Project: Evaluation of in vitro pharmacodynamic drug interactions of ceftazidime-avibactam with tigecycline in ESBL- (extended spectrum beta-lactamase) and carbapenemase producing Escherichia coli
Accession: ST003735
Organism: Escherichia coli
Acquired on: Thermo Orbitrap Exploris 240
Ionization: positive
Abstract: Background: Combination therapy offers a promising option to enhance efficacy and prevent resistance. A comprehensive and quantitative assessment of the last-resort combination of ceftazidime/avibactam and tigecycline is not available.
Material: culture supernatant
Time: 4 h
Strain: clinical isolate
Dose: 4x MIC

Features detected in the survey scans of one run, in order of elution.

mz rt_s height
169.097 101 1.0e6
228.416 101 1.0e6
379.186 101 1.0e6
556.333 101 9.9e5
323.160 101 9.7e5
331.186 101 9.6e5
317.171 101 9.0e5
380.158 101 8.9e5
212.092 101 8.9e5
197.092 101 8.9e5
254.150 101 8.8e5
365.207 101 8.5e5
223.108 101 8.3e5
464.239 101 8.2e5
311.160 101 8.0e5
182.081 101 8.0e5
156.102 101 7.9e5
308.160 101 7.9e5
273.144 101 7.8e5
515.307 101 7.7e5
406.233 101 7.0e5
393.203 101 6.8e5
478.254 101 6.7e5
398.228 101 6.7e5
167.089 101 6.7e5
129.102 101 6.6e5
378.201 101 6.5e5
299.160 101 6.4e5
322.176 101 6.4e5
273.127 101 6.2e5
285.144 101 5.9e5
428.239 101 5.9e5
249.123 101 5.9e5
388.207 101 5.8e5
84.043 101 5.8e5
587.328 101 5.6e5
412.223 102 6.8e6
620.365 102 4.8e6
211.108 102 4.2e6
328.186 102 4.2e6
201.123 102 2.7e6
183.113 102 2.4e6
468.234 102 2.4e6
229.118 102 2.3e6
683.433 102 2.3e6
572.365 102 2.2e6
685.449 102 2.2e6
443.323 102 2.1e6
600.396 102 2.0e6
669.417 102 1.9e6
60.044 102 1.7e6
782.501 102 1.6e6
455.322 102 1.6e6
570.313 102 1.6e6
235.108 102 1.4e6
187.108 102 1.1e6
310.212 102 1.1e6
618.351 102 1.0e6
657.418 102 1.0e6
568.297 102 9.4e5
592.345 102 8.2e5
287.160 102 7.6e5
634.380 102 6.8e5
452.277 103 1.8e6
126.055 103 1.8e6
552.375 103 1.7e6
482.297 103 1.6e6
130.050 103 1.4e6
189.102 103 9.3e5
475.258 103 5.7e5
185.092 104 6.5e6
227.103 104 4.5e6
209.092 104 3.1e6
171.149 104 1.6e6
195.113 104 1.3e6
303.155 104 9.6e5
169.133 104 7.2e5
406.197 105 4.8e6
382.140 105 4.1e6
782.537 105 2.2e6
768.522 105 2.1e6
784.553 105 1.7e6
330.238 105 1.5e6
650.375 105 1.1e6
364.129 105 9.8e5
688.504 105 9.7e5
226.119 105 6.8e5
163.086 105 6.4e5
220.118 106 1.1e6
655.438 106 1.1e6
573.349 106 7.2e5
626.318 106 7.0e5
263.150 106 6.3e5
629.374 107 2.0e6
369.165 107 1.9e6
881.605 107 1.1e6
351.154 107 1.0e6
129.066 107 8.1e5
505.302 107 7.1e5
560.401 108 1.5e6
